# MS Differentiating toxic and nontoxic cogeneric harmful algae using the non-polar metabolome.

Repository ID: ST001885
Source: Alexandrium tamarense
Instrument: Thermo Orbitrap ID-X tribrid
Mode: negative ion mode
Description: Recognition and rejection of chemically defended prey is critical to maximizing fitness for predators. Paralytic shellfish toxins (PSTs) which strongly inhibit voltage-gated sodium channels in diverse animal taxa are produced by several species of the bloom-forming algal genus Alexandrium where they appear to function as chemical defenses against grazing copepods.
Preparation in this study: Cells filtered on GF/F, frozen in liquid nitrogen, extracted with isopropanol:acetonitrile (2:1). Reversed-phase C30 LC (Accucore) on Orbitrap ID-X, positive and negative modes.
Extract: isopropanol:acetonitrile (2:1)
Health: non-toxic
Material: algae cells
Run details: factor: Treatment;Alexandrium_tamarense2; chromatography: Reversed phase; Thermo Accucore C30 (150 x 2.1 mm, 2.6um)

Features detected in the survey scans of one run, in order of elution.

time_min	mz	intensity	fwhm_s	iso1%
5.29	833.349	1.7e5	4	-
5.29	923.641	1.6e5	4	-
5.29	1577.079	1.4e5	3	128
5.29	843.537	1.4e5	5	-
5.30	782.525	5.5e5	4	48
5.30	628.552	4.7e5	5	40
5.30	685.537	1.6e5	4	-
5.31	605.587	8.2e5	19	47
5.31	1544.022	2.1e5	3	92
5.31	1021.516	2.0e5	6	65
5.32	704.515	2.7e5	4	-
5.32	661.505	1.7e5	6	-
5.32	705.512	1.1e6	4	46
5.32	1132.825	2.8e5	5	57
5.32	1725.108	1.8e5	3	120
5.33	884.564	5.1e5	6	59
5.33	801.565	4.9e5	5	60
5.33	1382.770	1.7e5	6	109
5.33	692.664	1.6e5	8	-
5.34	777.698	3.6e5	46	-
5.34	664.309	2.5e5	4	36
5.34	598.497	2.0e5	4	-
5.34	722.503	1.5e5	3	57
5.35	687.614	1.6e5	4	-
5.36	781.563	4.1e5	6	45
5.36	905.652	3.7e5	5	64
5.36	676.513	2.6e5	4	40
5.36	560.481	2.2e5	4	-
5.36	771.593	1.6e5	3	-
5.36	817.599	1.6e5	4	79
5.36	1594.035	1.5e5	3	112
5.36	439.416	1.5e5	12	-
5.36	792.717	1.4e5	14	-
5.37	694.563	9.5e5	4	43
5.37	1354.005	4.9e5	5	79
5.37	720.659	4.4e5	32	-
5.37	787.552	3.2e5	4	66
5.37	778.701	1.7e5	27	-
5.37	684.487	1.5e5	3	-
5.37	844.607	1.5e5	5	73
5.37	1353.008	1.5e5	4	-
5.38	900.657	1.0e6	6	55
5.38	800.626	8.5e5	5	51
5.38	675.476	4.9e5	7	46
5.38	775.558	4.8e5	5	41
5.38	797.499	3.7e5	4	45
5.38	1380.004	3.3e5	5	104
5.38	607.603	2.3e5	15	48
5.38	694.524	1.6e5	4	48
5.38	174.956	1.5e5	20	-
5.38	638.497	1.5e5	4	-
5.39	1326.012	8.5e5	5	80
5.39	667.515	5.0e5	5	41
5.39	662.536	1.5e5	8	-
5.40	1121.934	3.8e5	4	79
5.40	255.233	3.7e5	4	21
5.40	691.515	1.7e5	8	55
5.41	507.443	2.9e5	4	27
5.41	947.678	1.7e5	7	85
5.41	527.433	1.6e5	5	-
5.43	869.561	3.5e5	6	58
5.43	799.482	1.9e5	7	-
5.43	1292.886	1.4e5	3	-
5.44	1007.865	5.4e5	4	64
5.44	453.395	1.5e5	7	-
5.44	677.473	1.4e5	8	-
5.44	1352.028	3.4e5	5	101
5.44	579.535	2.6e5	12	-
5.44	1608.051	2.1e5	5	148
5.44	159.975	1.8e5	13	-
5.45	367.358	5.8e5	6	24
5.45	735.589	2.5e5	6	58
5.45	858.595	2.4e5	5	52
5.45	791.545	1.7e5	6	-
5.46	701.492	4.8e5	6	51
5.46	467.284	4.1e5	4	23
5.47	900.621	3.5e5	4	54
5.48	717.615	8.4e5	6	55
5.48	1033.881	4.9e5	5	76
5.48	1634.067	4.3e5	5	126
5.48	1378.044	3.9e5	5	113
5.48	1163.381	1.8e5	4	-
5.49	754.531	1.3e6	6	-
5.49	521.495	3.6e5	12	41
5.49	825.498	2.2e5	7	71
5.49	1432.037	1.4e5	4	115
5.50	951.514	2.7e5	4	73
5.50	761.605	1.6e5	6	-
5.51	537.526	1.7e5	6	57
5.51	1504.090	1.7e5	3	117
5.52	881.575	1.0e6	4	55
5.52	707.656	3.7e5	9	59
5.52	827.539	3.6e5	5	53
5.52	592.449	2.5e5	3	-
5.52	1406.037	2.2e5	4	118
5.52	823.515	1.5e5	4	64
5.53	880.579	2.3e5	4	-
5.54	689.645	2.4e5	16	-
5.55	694.563	5.1e5	5	46
5.55	523.511	3.2e5	34	-
5.55	952.551	1.9e5	6	46
5.55	884.564	7.3e5	6	52
5.56	1634.160	1.6e5	3	99
5.57	1035.532	2.2e5	4	60
5.57	1890.090	1.6e5	3	142
5.58	1739.124	3.2e5	3	98
5.58	1655.144	2.3e5	3	55
5.58	697.468	2.0e5	4	35
5.59	691.501	4.4e5	4	38
5.59	719.594	3.7e5	6	54
5.59	645.495	2.3e5	4	-
5.60	789.565	6.9e5	4	-
5.60	1153.942	6.4e5	3	81
5.60	757.562	3.9e5	5	43
5.60	1152.946	1.8e5	3	-
5.60	677.572	1.5e5	5	-
5.61	628.484	1.1e6	4	19
5.61	745.610	4.2e5	4	48
5.61	1179.941	3.8e5	3	76
5.61	787.594	3.3e5	4	60
5.61	173.436	1.8e5	9	-
5.61	672.534	1.7e5	2	-
5.62	585.473	3.6e5	3	20
5.62	1448.047	3.2e5	3	85
5.62	535.511	1.8e5	9	-
5.63	610.541	2.4e5	4	30
5.64	1205.957	1.8e5	4	74
5.65	1860.379	4.3e5	4	115
5.65	535.474	3.8e5	5	35
5.65	1180.961	2.9e5	4	30
5.65	942.660	2.5e5	7	81
5.65	1179.958	2.5e5	4	-
5.66	1020.676	9.9e5	8	66
5.66	654.500	8.7e5	6	-
5.66	611.489	4.7e5	4	53
5.66	805.620	2.5e5	4	48
5.66	733.610	1.9e5	6	53
5.67	1231.973	2.0e5	4	78
5.67	681.531	1.8e5	8	58
5.67	881.652	1.8e5	6	74
5.67	1205.974	3.4e5	3	62
5.67	591.535	3.1e5	9	-
5.67	735.687	2.4e5	6	73
5.67	679.624	2.0e5	7	-
5.67	805.729	1.9e5	12	55
5.67	619.603	1.6e5	8	-
5.67	691.552	1.5e5	5	-
5.68	551.506	4.5e5	8	41
5.68	733.672	3.3e5	11	-
5.68	763.682	2.2e5	4	-
5.68	847.646	2.0e5	6	56
5.68	737.536	1.8e5	5	-
5.68	781.543	1.8e5	6	-
5.69	691.599	5.4e5	5	46
5.69	745.578	4.9e5	4	61
5.69	759.626	2.2e5	5	45
5.69	791.714	1.9e5	6	-
5.69	609.546	1.6e5	6	-
5.69	775.719	1.4e5	8	51
5.70	1006.002	7.9e5	5	76
5.70	703.661	3.8e5	6	62
5.70	747.687	2.9e5	12	-
5.70	833.724	2.2e5	18	-
5.70	1032.018	2.0e5	3	51
5.71	985.543	8.0e5	2	-
5.71	807.578	6.4e5	5	58
5.71	515.472	5.9e5	4	25
5.71	593.487	4.0e5	4	37
5.71	721.672	3.7e5	11	-
5.71	708.578	3.3e5	5	38
5.71	705.676	3.3e5	5	56
5.71	717.615	2.8e5	4	42
5.71	734.675	2.0e5	11	-
5.71	863.735	1.8e5	8	-
5.71	595.542	1.7e5	4	-
5.71	547.399	1.6e5	3	-
5.71	1135.734	1.6e5	5	88
5.71	591.404	1.5e5	4	-
5.71	849.577	1.4e5	4	-
5.72	663.629	1.3e6	6	55
5.72	777.600	4.8e5	5	53
5.72	1247.310	4.0e5	4	110
5.72	639.477	3.3e5	4	42
5.72	732.531	2.9e5	6	-
5.72	565.405	2.2e5	3	39
5.72	869.628	2.0e5	4	-
5.72	542.491	1.7e5	6	-
5.72	537.526	1.5e5	11	-
5.73	939.534	1.8e5	5	-
5.73	308.998	1.7e5	7	-
5.74	1464.042	5.9e5	3	130
5.74	893.508	4.3e5	4	52
5.75	705.512	4.7e5	6	56
5.75	731.527	4.7e5	6	-
5.75	833.594	2.4e5	4	47
5.76	848.348	3.1e5	4	44
5.76	628.552	2.2e5	5	34
5.76	635.626	1.5e5	4	-
5.77	1922.081	5.6e5	4	158
5.77	715.533	3.6e5	5	43
5.77	691.500	2.3e5	4	42
5.78	1051.527	5.3e5	4	82
5.78	1877.078	2.6e5	3	89
5.78	973.511	1.4e5	5	-
5.79	705.579	1.1e6	5	42
5.79	1097.518	1.6e5	3	64
5.79	757.543	1.4e5	5	-
5.81	678.529	5.6e5	4	51
5.81	799.582	2.3e5	6	52
5.81	778.560	2.0e5	5	44
5.82	724.519	4.8e5	4	47
5.83	749.605	8.2e5	6	50
5.83	600.512	2.7e5	6	48
5.83	988.710	2.3e5	6	81
5.83	687.522	1.4e5	3	-
5.84	804.576	1.1e6	6	44
5.84	789.565	5.6e5	6	44
5.84	749.499	3.2e5	4	36
5.86	775.621	7.2e5	5	47
5.87	1284.005	1.6e5	3	96
5.88	680.515	1.0e6	5	-
5.88	1258.005	5.4e5	5	76
5.88	551.517	3.7e5	5	40
5.88	750.550	1.5e5	4	54
5.89	1018.530	3.7e5	3	60
5.89	637.504	3.2e5	4	34
5.89	672.534	2.0e5	5	43
5.90	965.529	4.7e5	4	71
5.90	1255.702	3.7e5	11	-
5.90	839.310	3.4e5	6	-
5.90	159.975	3.2e5	8	-
5.90	565.520	2.2e5	11	-
5.90	495.443	1.6e5	4	-
5.91	535.511	1.7e5	15	51
5.92	838.307	9.1e5	7	-
5.92	830.592	7.8e5	4	51
5.92	1346.749	1.9e5	5	61
5.92	156.981	1.5e5	6	-
5.92	708.578	1.4e5	4	-
5.93	707.527	4.7e5	4	46
5.93	591.535	2.4e5	12	-
5.93	1033.666	2.3e5	5	79
5.94	1382.750	2.6e5	6	80
5.94	1253.800	1.7e5	3	57
5.95	909.503	2.3e5	5	88
5.96	986.707	2.0e5	6	65
5.97	709.562	1.8e5	7	-
5.99	1256.705	3.1e5	6	39
6.00	679.552	1.7e5	6	44
6.01	634.622	6.9e5	16	25
6.01	817.657	5.4e5	6	62
6.01	731.528	2.0e5	6	-
6.01	733.562	1.6e5	4	52
6.02	647.634	3.0e5	5	53
6.03	667.515	3.1e5	4	43
6.03	323.013	1.4e5	47	-
6.03	716.552	6.9e5	4	-
6.03	691.661	4.5e5	47	58
6.03	785.536	4.2e5	6	67
6.03	722.675	2.2e5	25	-
6.04	248.961	2.9e5	10	-
6.04	735.687	2.3e5	17	53
6.04	843.672	1.7e5	5	48
6.05	493.427	1.4e5	4	-
6.06	749.605	2.4e5	5	43
6.08	719.594	6.6e5	5	47
6.08	706.680	1.4e5	21	-
6.10	1147.713	2.6e5	8	97
6.10	749.499	1.7e5	4	-
6.12	681.512	8.8e5	6	38
6.12	605.551	2.3e5	14	-
6.12	680.515	2.2e5	5	-
6.13	655.496	1.3e6	5	36
6.13	883.667	4.0e5	5	66
6.13	693.531	3.7e5	6	50
6.13	1180.117	3.5e5	4	98
6.13	670.563	2.1e5	4	-
6.14	629.547	4.9e5	5	34
6.14	638.553	2.8e5	4	50
6.14	566.551	2.3e5	5	50
6.15	937.534	5.8e5	4	71
6.15	723.484	2.1e5	7	55
6.16	898.579	3.5e5	5	49
6.16	654.500	2.8e5	5	-
6.16	345.104	2.0e5	29	-
6.16	695.547	1.5e5	5	-
6.17	818.592	1.2e6	5	52
6.17	1431.878	1.7e5	4	97
6.18	599.528	2.6e5	4	41
6.18	626.547	1.7e5	4	-
6.19	677.545	5.4e5	6	43
6.19	1334.750	2.4e5	5	85
6.19	686.549	2.3e5	4	40
6.19	771.615	1.8e5	6	-
6.20	723.535	7.7e5	4	48
6.20	764.566	4.0e5	4	50
6.20	707.527	3.6e5	4	51
6.20	1396.766	2.3e5	4	95
6.21	810.556	3.5e5	4	41
6.21	733.708	1.5e5	8	-
6.22	933.683	4.9e5	6	66
6.25	935.518	8.5e5	5	64
6.25	1321.329	2.4e5	4	-
6.26	1322.330	3.1e5	4	96
6.26	715.532	2.3e5	3	60
6.26	959.698	1.7e5	4	58
6.27	1047.682	2.2e5	4	65
6.27	715.646	2.2e5	4	55
6.28	996.676	3.5e5	4	62
6.28	695.547	1.7e5	4	59
6.28	692.340	3.2e5	4	28
6.28	828.657	2.0e5	6	48
6.31	749.702	1.7e5	3	-
6.32	1003.485	4.8e5	4	76
6.32	1055.478	4.8e5	5	79
6.32	1929.982	2.0e5	4	177
6.33	1656.031	1.9e5	3	123
6.34	825.531	4.6e5	4	48
6.34	992.487	1.8e5	5	45
6.35	756.547	5.9e5	4	-
6.35	509.459	2.8e5	4	-
6.35	713.536	1.8e5	3	-
6.35	1410.068	1.5e5	4	72
6.38	818.592	5.2e5	4	56
6.38	813.598	1.7e5	4	-
6.39	1147.747	5.1e5	4	84
6.39	1281.832	2.2e5	4	74
6.39	731.528	2.1e5	4	36
6.40	1348.765	1.5e5	4	83
6.42	1071.715	2.8e5	4	66
6.42	1141.686	2.5e5	4	58
6.42	1094.802	2.1e5	4	71
6.42	1108.817	1.8e5	4	70
6.43	815.626	5.7e5	4	46
6.43	777.733	1.8e5	3	-
6.43	1254.793	1.6e5	4	88
6.44	833.652	6.8e5	4	59
6.44	773.630	4.6e5	9	50
6.44	725.499	2.6e5	3	50
6.44	843.672	2.1e5	7	47
6.45	656.515	1.1e6	4	-
6.45	875.677	9.0e5	6	62
6.45	761.703	5.8e5	19	44
6.45	647.634	5.7e5	14	46
6.45	1210.005	5.4e5	3	67
6.45	722.594	5.3e5	3	49
6.45	677.645	5.1e5	27	63
6.45	859.667	4.8e5	3	54
6.45	1407.878	4.5e5	4	91
6.45	293.176	3.9e5	20	-
6.45	775.719	3.2e5	15	-
6.45	747.687	3.2e5	9	50
6.45	719.532	3.1e5	4	52
6.45	551.542	2.9e5	11	47
6.45	1236.004	2.8e5	2	120
6.45	731.692	2.4e5	11	-
6.45	823.646	2.0e5	3	82
6.45	803.714	1.9e5	11	-
6.45	919.688	1.9e5	8	64
6.45	1307.847	1.8e5	4	84
6.45	705.640	1.8e5	13	-
6.45	709.562	1.8e5	5	50
6.45	777.698	1.8e5	10	-
6.45	535.511	1.7e5	3	-
6.45	567.499	1.6e5	3	-
6.45	861.756	1.5e5	14	-
6.46	901.693	5.1e5	4	62
6.46	927.469	4.9e5	4	77
6.46	613.504	4.6e5	3	46
6.46	870.692	2.5e5	8	-
6.46	621.582	2.3e5	11	45
6.46	1006.504	2.3e5	6	-
6.46	975.683	1.8e5	2	-
6.46	591.572	1.5e5	6	-
6.46	943.688	1.5e5	8	-
6.46	1076.715	1.4e5	2	-
6.47	710.594	1.2e6	4	45
6.47	719.583	8.6e5	4	46
6.47	925.693	8.3e5	7	-
6.47	1455.912	4.8e5	4	108
6.47	1236.021	3.5e5	4	63
6.47	1262.020	3.3e5	3	71
6.47	1047.715	3.2e5	4	88
6.47	973.666	3.1e5	3	53
6.47	481.463	2.2e5	4	42
6.47	945.704	2.0e5	6	44
6.47	713.528	1.7e5	5	60
6.47	819.672	1.7e5	5	-
6.47	509.495	1.4e5	4	-
6.48	619.567	4.2e5	5	-
6.48	579.535	3.8e5	8	44
6.48	746.711	2.1e5	17	-
6.48	733.672	1.9e5	10	-
6.48	1003.713	1.7e5	4	-
6.49	639.520	1.2e6	4	46
6.49	543.504	2.2e5	4	-
6.49	801.658	1.7e5	4	-
6.49	895.704	1.7e5	8	43
6.49	677.609	1.6e5	9	-
6.49	649.650	1.6e5	9	-
